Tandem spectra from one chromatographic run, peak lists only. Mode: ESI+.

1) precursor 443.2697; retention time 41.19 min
424.8154 : 3; 398.4682 : 1; 388.4202 : 2;
387.3156 : 100; 384.4214 : 2; 331.3313 : 2

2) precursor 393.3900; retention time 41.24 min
377.1537 : 9; 376.4240 : 100; 365.4102 : 3;
337.3329 : 15; 311.6669 : 2; 281.3459 : 9;
280.2767 : 3; 225.1350 : 3; 179.1597 : 6;
169.1655 : 4; 155.0533 : 4; 153.1532 : 2;
125.1259 : 5; 113.1295 : 4; 109.0967 : 8

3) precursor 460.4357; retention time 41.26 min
443.4506 : 15; 441.5114 : 10; 425.5044 : 3;
415.4467 : 6; 404.3651 : 14; 401.6829 : 4;
400.7872 : 3; 377.4024 : 4; 292.3568 : 2;
165.1948 : 2; 155.1297 : 2; 139.1397 : 3;
136.1262 : 2; 135.1584 : 2; 131.0973 : 100;
113.0942 : 21

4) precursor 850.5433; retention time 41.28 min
833.6339 : 15; 832.8103 : 100; 818.9171 : 9;
816.8785 : 9; 815.8815 : 9; 814.9014 : 11;
794.6393 : 9; 792.7802 : 18; 791.9150 : 50;
791.2422 : 35; 765.7274 : 18; 763.7410 : 86;
752.8301 : 8; 750.9042 : 7; 738.8673 : 11;
708.6743 : 12; 667.9417 : 12; 665.8242 : 38;
662.6194 : 15; 648.7699 : 9; 623.9314 : 7;
618.6130 : 7; 590.8788 : 14; 584.6698 : 8;
568.6382 : 7; 566.4855 : 13; 287.3440 : 10;
184.1938 : 7

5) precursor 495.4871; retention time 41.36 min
486.6882 : 3; 480.5025 : 13; 478.6529 : 17;
477.5774 : 100; 476.7134 : 14; 475.9876 : 2;
462.7317 : 2; 459.5236 : 10; 451.9041 : 4;
450.6787 : 11; 440.3654 : 5; 439.4136 : 46;
425.9923 : 2; 369.4573 : 4; 367.4268 : 3;
239.2208 : 2; 156.1879 : 3; 155.1549 : 3

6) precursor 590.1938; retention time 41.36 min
590.1941 : 100; 531.4943 : 8; 507.5595 : 9;
481.1010 : 7; 387.6672 : 7; 308.1957 : 10;
280.9156 : 7; 250.9674 : 8; 230.0020 : 7;
178.8551 : 7; 153.8326 : 7; 140.1427 : 16;
133.0859 : 14; 109.1004 : 14

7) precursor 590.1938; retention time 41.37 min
573.6660 : 97; 572.6802 : 100; 571.7778 : 94;
559.7239 : 6; 558.8219 : 7; 557.7118 : 6;
554.8290 : 12; 553.7936 : 6; 545.7584 : 7;
544.8322 : 7; 534.5423 : 12; 533.6961 : 25;
532.6924 : 17; 531.6144 : 17; 530.6547 : 12;
529.8156 : 23; 527.7329 : 10; 526.8117 : 7;
518.6997 : 9; 516.7006 : 7; 505.7137 : 11;
477.6842 : 12; 475.8279 : 8; 469.6713 : 5;
459.4686 : 8; 449.6549 : 6; 447.4775 : 6;
308.3759 : 12

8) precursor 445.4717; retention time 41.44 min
429.1564 : 27; 427.5227 : 45; 413.4243 : 1;
409.4648 : 2; 403.7073 : 1; 389.3741 : 13;
388.3907 : 3; 387.4705 : 2; 377.4578 : 14;
375.4433 : 2; 361.3958 : 2; 347.2091 : 2;
341.2669 : 1; 319.3160 : 2; 315.2815 : 7;
277.3144 : 2; 267.3256 : 1; 249.2397 : 1;
217.2135 : 1; 193.1817 : 5; 191.1290 : 1;
149.1530 : 3; 132.1440 : 100; 114.1350 : 1

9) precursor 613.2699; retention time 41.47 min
596.5997 : 21; 595.6898 : 100; 594.7773 : 76;
581.5457 : 9; 579.2686 : 9; 577.7677 : 10;
567.7615 : 13; 557.6364 : 32; 556.6412 : 16;
555.6791 : 20; 554.6862 : 7; 553.6956 : 12;
550.6102 : 9; 549.4585 : 11; 539.7308 : 11;
527.7988 : 8; 526.7478 : 8; 525.5637 : 9;
509.7776 : 7; 501.4990 : 12; 491.5466 : 8;
488.7041 : 40; 374.3501 : 7; 358.1985 : 52;
357.1862 : 55; 356.2153 : 50; 355.2466 : 20;
315.3624 : 7

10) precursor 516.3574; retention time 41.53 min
499.5649 : 40; 498.5927 : 90; 497.7814 : 10;
488.7165 : 6; 486.5327 : 14; 484.6584 : 5;
480.5098 : 6; 471.5710 : 8; 470.6646 : 5;
460.4526 : 100; 459.5293 : 23; 458.6934 : 12;
457.4871 : 6; 456.5459 : 8; 453.4250 : 10;
444.6897 : 4; 442.5287 : 4; 434.5121 : 4;
431.4583 : 6; 430.6826 : 5; 427.7916 : 4;
404.4752 : 8; 403.3798 : 4; 383.3581 : 7;
371.7242 : 3; 370.4032 : 4; 262.3089 : 4;
233.2831 : 8

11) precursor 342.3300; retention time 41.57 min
327.0432 : 20; 326.2919 : 100; 314.6812 : 44;
310.3029 : 59; 301.3595 : 79; 299.2698 : 30;
297.3580 : 42; 272.9470 : 32; 270.8076 : 23;
270.1884 : 49; 266.1120 : 22; 265.3011 : 37;
257.2550 : 24; 222.2658 : 72; 217.2776 : 18;
210.1591 : 34; 191.2440 : 26; 183.8796 : 52

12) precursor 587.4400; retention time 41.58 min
534.0799 : 39; 500.3285 : 100; 459.0625 : 38;
444.2733 : 68; 440.1097 : 42; 310.2890 : 36;
266.0770 : 33; 226.9447 : 37; 152.0239 : 33;
140.1427 : 60; 123.1144 : 47; 123.0803 : 66;
109.1009 : 73; 97.1010 : 44; 95.0854 : 56

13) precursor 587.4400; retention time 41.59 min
570.3984 : 63; 569.6333 : 100; 568.6622 : 23;
551.8089 : 11; 550.9091 : 4; 545.6475 : 5;
543.6486 : 7; 541.7220 : 7; 531.6307 : 15;
530.7637 : 6; 529.5475 : 34; 527.6115 : 10;
526.9643 : 4; 513.6739 : 3; 503.6904 : 3;
502.5114 : 6; 501.4529 : 4; 500.5709 : 30;
499.5544 : 7; 489.6800 : 3; 487.7598 : 4;
486.5959 : 4; 475.5116 : 8; 474.5044 : 4;
468.9216 : 3; 456.6761 : 3; 342.2426 : 4;
326.3916 : 3

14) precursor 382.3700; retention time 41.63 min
373.4296 : 7; 365.4019 : 45; 353.6721 : 100;
349.6587 : 23; 273.1389 : 7; 154.9374 : 5;
126.0998 : 6; 95.1155 : 12

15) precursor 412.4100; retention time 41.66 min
383.6670 : 16; 382.6663 : 100; 381.6731 : 12;
376.6608 : 26; 370.4337 : 29; 357.4060 : 14;
356.4315 : 43; 355.4149 : 20; 353.3981 : 25;
351.4281 : 38; 348.7182 : 13; 327.1571 : 12;
301.3103 : 50; 290.3532 : 13; 284.7582 : 19;
268.7284 : 13; 222.2832 : 15

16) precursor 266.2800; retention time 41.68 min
248.3116 : 60; 238.2159 : 5; 236.1879 : 3;
221.2487 : 4; 219.9192 : 2; 209.2644 : 88;
207.1508 : 8; 206.2064 : 11; 195.2495 : 5;
180.1985 : 100; 176.8185 : 2; 170.1780 : 2;
168.1140 : 13; 167.1990 : 60; 153.1900 : 4;
138.1423 : 4; 137.1688 : 3; 125.0500 : 5;
83.0961 : 3

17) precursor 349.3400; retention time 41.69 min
332.7310 : 50; 193.2188 : 44; 163.1961 : 64;
151.1806 : 35; 139.1659 : 57; 125.1255 : 66;
123.1643 : 100; 95.0776 : 52; 81.1061 : 34

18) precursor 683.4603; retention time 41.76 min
678.1362 : 5; 624.4348 : 33; 594.1065 : 6;
500.4439 : 91; 494.8672 : 7; 475.5497 : 5;
417.4071 : 5; 390.3662 : 5; 370.4038 : 100;
363.9293 : 6; 328.9205 : 5; 314.3417 : 98;
225.2202 : 6; 193.1686 : 5; 158.9397 : 5;
146.9818 : 14; 112.0137 : 5

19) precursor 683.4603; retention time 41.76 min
666.6222 : 14; 665.8293 : 22; 664.9569 : 4;
651.8250 : 3; 647.7875 : 3; 639.8159 : 4;
638.1364 : 4; 625.8633 : 7; 624.6865 : 100;
623.8270 : 6; 622.8622 : 2; 622.0560 : 3;
620.7318 : 2; 609.8080 : 5; 608.7955 : 2;
606.9158 : 2; 595.6340 : 2; 584.8252 : 2;
580.8782 : 4; 567.7078 : 2; 564.8862 : 2;
552.9899 : 3; 521.7463 : 2; 477.7264 : 2;
429.3581 : 4; 419.4621 : 3; 371.3692 : 2;
369.1017 : 2

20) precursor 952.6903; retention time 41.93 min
935.9061 : 22; 935.0773 : 4; 933.9739 : 1;
892.7245 : 1; 867.8635 : 2; 603.6779 : 1;
559.5348 : 3; 531.5652 : 2; 515.5045 : 4;
487.5557 : 3; 387.3010 : 2; 256.0630 : 4;
255.2466 : 100; 228.0709 : 2; 227.1978 : 66

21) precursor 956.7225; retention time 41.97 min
939.9734 : 11; 938.9514 : 6; 816.7764 : 2;
685.7713 : 1; 387.3958 : 5; 299.3394 : 4;
271.3331 : 4; 257.2875 : 2; 256.0217 : 12;
255.3002 : 100; 227.9017 : 9; 227.2510 : 69

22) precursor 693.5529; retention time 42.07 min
676.6938 : 2; 675.7582 : 11; 674.8055 : 3;
658.8615 : 1; 652.7096 : 5; 637.7225 : 3;
635.7751 : 3; 633.7851 : 2; 619.6634 : 1;
567.5771 : 2; 184.1269 : 100

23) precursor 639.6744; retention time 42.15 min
639.6747 : 100; 622.7812 : 20; 621.6996 : 77;
605.8366 : 8; 603.9748 : 8; 594.7869 : 5;
584.9564 : 7; 583.7023 : 86; 582.6747 : 5;
581.5242 : 19; 579.7723 : 12; 576.6487 : 14;
567.6337 : 6; 565.6919 : 8; 542.7811 : 8;
541.7045 : 5; 540.7327 : 4; 538.6194 : 7;
527.5513 : 11; 516.7998 : 7; 515.6762 : 18;
509.6790 : 4; 507.6827 : 7; 500.4973 : 5;
459.5550 : 4; 420.7191 : 5; 369.4260 : 13;
327.3855 : 9

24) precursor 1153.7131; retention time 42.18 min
1144.0900 : 24; 1136.4951 : 54; 1135.3655 : 32;
1126.0906 : 31; 1122.2277 : 46; 1096.2363 : 34;
1072.9613 : 75; 1067.6221 : 30; 1055.9918 : 49;
1042.3237 : 47; 1033.4100 : 21; 1029.2168 : 34;
1011.9143 : 25; 1001.7455 : 48; 961.8536 : 52;
842.3989 : 80; 840.0620 : 53; 833.5361 : 84;
818.0034 : 77; 788.4752 : 39; 760.8533 : 44;
686.2930 : 23; 608.7128 : 24; 576.7286 : 100;
559.0596 : 21; 553.5409 : 22; 271.9574 : 39;
263.8107 : 22

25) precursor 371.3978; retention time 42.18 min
371.4001 : 45; 353.3605 : 18; 343.3761 : 48;
340.1611 : 1; 329.0036 : 3; 326.3298 : 2;
317.6802 : 2; 310.9971 : 3; 301.3294 : 22;
300.3263 : 8; 295.7062 : 2; 294.8460 : 2;
285.0087 : 7; 283.3185 : 9; 268.9499 : 7;
260.2875 : 2; 243.2866 : 1; 203.1429 : 7;
195.0358 : 100; 194.7899 : 2; 192.8977 : 3;
189.1275 : 3; 184.8555 : 2; 182.8125 : 1;
159.0160 : 2; 116.9679 : 35

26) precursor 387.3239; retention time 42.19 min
368.7859 : 3; 325.3817 : 2; 313.2952 : 1;
275.3332 : 1; 220.1186 : 1; 219.2153 : 11;
217.2625 : 7; 215.1197 : 1; 201.9617 : 7;
201.2301 : 100; 187.2031 : 3; 173.1911 : 9;
149.1536 : 2; 135.0989 : 1

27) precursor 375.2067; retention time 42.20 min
357.3679 : 4; 320.1208 : 4; 319.2779 : 100;
263.1685 : 2; 207.2489 : 1; 135.1422 : 1

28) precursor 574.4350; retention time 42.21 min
559.9064 : 7; 557.4828 : 19; 556.7275 : 75;
555.7848 : 46; 542.6993 : 14; 538.7480 : 9;
537.7921 : 24; 530.7210 : 26; 529.6686 : 31;
528.7742 : 6; 518.5725 : 14; 517.5499 : 17;
516.6634 : 21; 515.7126 : 7; 514.8991 : 7;
513.7159 : 7; 511.5507 : 6; 501.7443 : 12;
500.7276 : 7; 499.7234 : 8; 488.5375 : 8;
487.5044 : 93; 461.6609 : 100; 419.6535 : 32;
409.1442 : 11; 347.6610 : 6; 338.3924 : 19;
123.1486 : 7

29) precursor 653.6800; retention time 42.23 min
645.0171 : 13; 639.8647 : 7; 636.7586 : 29;
635.7589 : 46; 621.8246 : 100; 619.6537 : 10;
617.6116 : 6; 611.5864 : 14; 607.9163 : 8;
597.6224 : 26; 595.6910 : 16; 593.8260 : 17;
582.6578 : 5; 571.7729 : 6; 565.6046 : 15;
564.4473 : 9; 559.8860 : 6; 539.7811 : 8;
531.6675 : 6; 499.6615 : 7; 484.8031 : 6;
470.8233 : 8; 468.5466 : 6; 420.8264 : 9;
367.4349 : 5; 341.2924 : 6; 329.1936 : 27;
269.2754 : 5

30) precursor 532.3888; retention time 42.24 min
487.3330 : 52; 431.2709 : 100; 375.2081 : 66;
319.1461 : 2

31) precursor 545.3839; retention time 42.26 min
529.5750 : 43; 528.6880 : 51; 527.6592 : 32;
518.6773 : 8; 515.6864 : 4; 514.7468 : 7;
510.8979 : 8; 509.7998 : 5; 504.8049 : 3;
502.4381 : 7; 501.5865 : 20; 491.3882 : 5;
489.7007 : 50; 488.6554 : 13; 487.5472 : 100;
483.7443 : 5; 471.5161 : 7; 446.6793 : 7;
434.5247 : 6; 433.6802 : 8; 429.5073 : 4;
414.4861 : 4; 403.4931 : 4; 391.7192 : 3;
363.7495 : 8; 362.9551 : 5; 349.8521 : 4;
308.2745 : 16

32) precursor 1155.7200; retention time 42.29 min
1096.2245 : 35; 1084.3643 : 50; 1081.0466 : 47;
1075.0997 : 24; 1071.0573 : 37; 1060.0962 : 29;
1056.0651 : 23; 1044.1703 : 49; 1035.8115 : 100;
1026.2062 : 35; 1012.5409 : 30; 999.5345 : 42;
993.3739 : 19; 990.6268 : 24; 968.4001 : 20;
962.5095 : 24; 910.6423 : 23; 847.9877 : 35;
844.7714 : 21; 733.5178 : 20; 724.7641 : 21;
658.7754 : 21; 631.4933 : 19; 556.0083 : 18;
505.3169 : 53; 452.1190 : 32; 406.3859 : 20;
388.1843 : 42

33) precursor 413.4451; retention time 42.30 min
406.0579 : 3; 397.4322 : 69; 396.4876 : 100;
392.4314 : 3; 379.4351 : 6; 378.4576 : 18;
372.7644 : 6; 369.4124 : 20; 360.1352 : 5;
359.3149 : 10; 355.2979 : 11; 351.4287 : 6;
341.2765 : 10; 337.3853 : 7; 329.9425 : 4;
328.7967 : 8; 323.3983 : 8; 322.3981 : 3;
301.1030 : 5; 288.3257 : 6; 281.3055 : 3;
275.3135 : 5; 267.2545 : 3; 246.2884 : 6;
245.2917 : 4; 234.2939 : 3; 191.2451 : 4;
143.0706 : 5

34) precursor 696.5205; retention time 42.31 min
679.6815 : 3; 678.7726 : 13; 677.8630 : 2;
663.7809 : 1; 660.8112 : 1; 659.8784 : 2;
658.8673 : 3; 653.6749 : 1; 651.5206 : 2;
639.8172 : 1; 638.6912 : 3; 637.6812 : 4;
636.6179 : 9; 633.7471 : 1; 615.6137 : 1;
598.7908 : 3; 597.7615 : 2; 593.8817 : 1;
555.5310 : 4; 383.7347 : 2; 364.4125 : 29;
358.3404 : 2; 333.3691 : 9; 210.2684 : 100;
193.2347 : 1; 186.1452 : 2; 185.2015 : 2;
184.1377 : 8

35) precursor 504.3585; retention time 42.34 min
496.2263 : 2; 487.5531 : 96; 485.6619 : 25;
476.6917 : 3; 474.7410 : 3; 472.6999 : 3;
468.7203 : 3; 461.6922 : 5; 459.4978 : 9;
457.6854 : 4; 449.5209 : 5; 448.4505 : 100;
447.4666 : 39; 446.5323 : 21; 445.4962 : 6;
444.5019 : 8; 441.4736 : 4; 392.3392 : 13;
364.7226 : 8; 354.3217 : 3; 333.3557 : 2;
311.3859 : 3; 283.2137 : 4; 282.2200 : 3;
281.3020 : 5; 268.7316 : 4; 265.3001 : 17;
227.2863 : 14

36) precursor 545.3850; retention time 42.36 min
528.4600 : 12; 527.6865 : 100; 526.9813 : 16;
513.5620 : 9; 509.6522 : 13; 500.5731 : 25;
499.6639 : 10; 493.1020 : 6; 490.3815 : 4;
489.4601 : 88; 488.5463 : 19; 487.7805 : 13;
486.7821 : 5; 485.5435 : 4; 481.7086 : 5;
463.4495 : 3; 457.8246 : 4; 446.3904 : 26;
439.6698 : 5; 432.8963 : 10; 419.7239 : 6;
415.7659 : 6; 404.1059 : 5; 402.4365 : 11;
310.7348 : 4; 223.2650 : 4; 205.2352 : 3;
164.1586 : 4

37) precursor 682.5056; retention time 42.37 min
665.6385 : 3; 664.7426 : 8; 663.7868 : 3;
654.4621 : 1; 637.5792 : 3; 626.1295 : 2;
624.6695 : 2; 623.6714 : 2; 622.8165 : 2;
619.8220 : 3; 611.8617 : 2; 583.8405 : 1;
521.6804 : 1; 520.6761 : 44; 519.8668 : 2;
505.7645 : 2; 504.7454 : 25; 503.5351 : 3;
444.5358 : 5; 357.4079 : 4; 282.3432 : 2;
265.3236 : 2; 196.9258 : 5; 196.2226 : 100;
195.0769 : 9

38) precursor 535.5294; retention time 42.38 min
527.3300 : 2; 520.6178 : 7; 519.1735 : 63;
517.6168 : 47; 504.3799 : 1; 503.3103 : 20;
499.7060 : 9; 490.5159 : 54; 489.5794 : 12;
488.6709 : 3; 480.3305 : 3; 479.3905 : 100;
477.6672 : 3; 476.7059 : 1; 475.6660 : 8;
473.7207 : 1; 462.6543 : 2; 461.7235 : 3;
423.3198 : 9; 345.4184 : 1; 299.2872 : 7;
281.2222 : 15; 269.2344 : 2; 267.3118 : 1;
140.1803 : 1

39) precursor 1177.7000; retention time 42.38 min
1177.7086 : 7; 1159.6985 : 3; 1133.7192 : 9;
1132.7212 : 1; 886.6132 : 100; 885.6106 : 43;
884.6075 : 14; 724.5590 : 3; 723.5565 : 2;
722.5507 : 1; 639.1948 : 1

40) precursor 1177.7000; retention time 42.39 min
1160.0195 : 7; 1134.0229 : 2; 887.8732 : 3;
886.8864 : 100; 885.9481 : 46; 884.9445 : 15

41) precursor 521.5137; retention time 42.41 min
512.1225 : 8; 506.8513 : 11; 505.3797 : 13;
504.6045 : 100; 491.7055 : 81; 489.6873 : 20;
485.7393 : 36; 464.7094 : 14; 463.5630 : 80;
462.4856 : 15; 459.6583 : 10; 403.4050 : 9;
395.4404 : 8; 367.6721 : 9; 266.1697 : 8;
211.2318 : 33; 197.0501 : 10; 195.1713 : 21;
109.1497 : 8

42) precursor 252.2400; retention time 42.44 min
234.2014 : 2; 181.0042 : 4; 180.2117 : 100;
155.1935 : 6; 154.1987 : 1; 153.1730 : 28;
140.1561 : 19; 138.8408 : 3; 138.1351 : 21;
113.1203 : 4

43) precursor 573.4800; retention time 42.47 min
556.5767 : 34; 555.6539 : 86; 554.8063 : 12;
538.8104 : 21; 537.7850 : 27; 536.7768 : 48;
518.5701 : 9; 517.4941 : 57; 516.6982 : 10;
515.6613 : 24; 513.5114 : 9; 499.5640 : 10;
490.5575 : 10; 484.7804 : 10; 442.7142 : 10;
337.3244 : 100; 335.3915 : 11; 320.3375 : 9;
319.3432 : 67; 311.3776 : 60; 304.3747 : 13;
297.0951 : 9; 285.3147 : 11; 274.1824 : 9;
263.2091 : 13; 219.2262 : 11; 179.1005 : 9;
147.1669 : 11

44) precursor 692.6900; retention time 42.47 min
655.8552 : 6; 601.3408 : 7; 591.0765 : 7;
503.5138 : 7; 501.1293 : 7; 465.7681 : 6;
418.4444 : 6; 418.1164 : 8; 358.2770 : 38;
357.2731 : 55; 266.2721 : 6; 216.2108 : 6;
208.0568 : 6; 184.0732 : 100; 105.0722 : 6;
105.0238 : 5

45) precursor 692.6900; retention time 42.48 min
676.8182 : 7; 675.8123 : 75; 674.6351 : 100;
657.7544 : 23; 647.7327 : 19; 646.8672 : 7;
637.6088 : 22; 636.5540 : 24; 634.7907 : 25;
633.6620 : 19; 632.8399 : 6; 629.8045 : 11;
622.9504 : 6; 619.9086 : 9; 611.7122 : 9;
579.7369 : 10; 577.7229 : 37; 574.8346 : 8;
551.6926 : 6; 535.0947 : 6; 507.5808 : 7;
501.5280 : 6; 493.7237 : 7; 462.7565 : 9;
358.4120 : 72; 357.4056 : 85; 191.0768 : 6;
184.1451 : 72

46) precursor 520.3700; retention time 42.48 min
502.5006 : 4; 490.4980 : 2; 407.3309 : 1;
282.2789 : 21; 264.2683 : 100; 256.2636 : 3;
252.2681 : 12; 227.1995 : 1; 123.1166 : 1;
121.1009 : 1; 109.1013 : 1; 95.0855 : 1

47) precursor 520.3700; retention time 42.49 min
505.7217 : 1; 504.2326 : 1; 503.5113 : 11;
502.6815 : 100; 501.7284 : 11; 490.6678 : 13;
488.6820 : 1; 485.5780 : 1; 475.5224 : 2;
474.8089 : 1; 462.7223 : 3; 460.6788 : 1;
457.7082 : 1; 408.4533 : 3; 407.4981 : 10;
264.9649 : 9; 247.3060 : 2; 195.1084 : 3

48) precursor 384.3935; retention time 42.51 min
371.0521 : 29; 370.1417 : 4; 366.7511 : 100;
354.8546 : 27; 345.7983 : 4; 334.0985 : 8;
329.3459 : 9; 324.6728 : 5; 312.3361 : 34;
311.2567 : 19; 305.2492 : 13; 296.0958 : 4;
293.2464 : 10; 291.3173 : 5; 279.7292 : 7;
268.7607 : 9; 230.2759 : 29; 216.1125 : 8;
201.7866 : 11; 175.1964 : 16; 172.8022 : 6;
147.1122 : 13; 141.8238 : 10; 103.0145 : 16

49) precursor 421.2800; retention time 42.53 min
403.4951 : 100; 376.3715 : 26; 363.4205 : 9;
351.3359 : 12; 350.2852 : 70; 321.3379 : 4;
309.2865 : 76; 308.3048 : 20; 295.3271 : 4;
277.2963 : 6; 275.3281 : 4; 183.2070 : 3;
137.1627 : 8; 136.0959 : 15

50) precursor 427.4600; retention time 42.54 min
411.0830 : 1; 410.4190 : 12; 409.4950 : 48;
386.4768 : 1; 372.3174 : 2; 371.4136 : 100;
368.7032 : 1; 365.6772 : 1; 357.4130 : 2;
315.3686 : 15; 301.3451 : 4; 283.3401 : 2;
269.3011 : 33; 259.2915 : 4; 255.1294 : 2;
233.2341 : 22; 221.9981 : 2; 221.2364 : 23;
217.2328 : 6; 185.1925 : 6; 149.1699 : 2;
147.1301 : 1

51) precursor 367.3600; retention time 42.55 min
350.0363 : 7; 349.4218 : 100; 311.2829 : 21;
267.2816 : 3; 225.2875 : 1; 213.2301 : 6;
199.1945 : 2; 151.1705 : 1; 139.1644 : 2

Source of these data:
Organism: Homo sapiens
Acquired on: LTQ Orbitrap Velos
Treatment: mock infection
Time: 12 h
Method: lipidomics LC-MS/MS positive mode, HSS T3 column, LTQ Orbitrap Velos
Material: primary human airway epithelial cells
Study: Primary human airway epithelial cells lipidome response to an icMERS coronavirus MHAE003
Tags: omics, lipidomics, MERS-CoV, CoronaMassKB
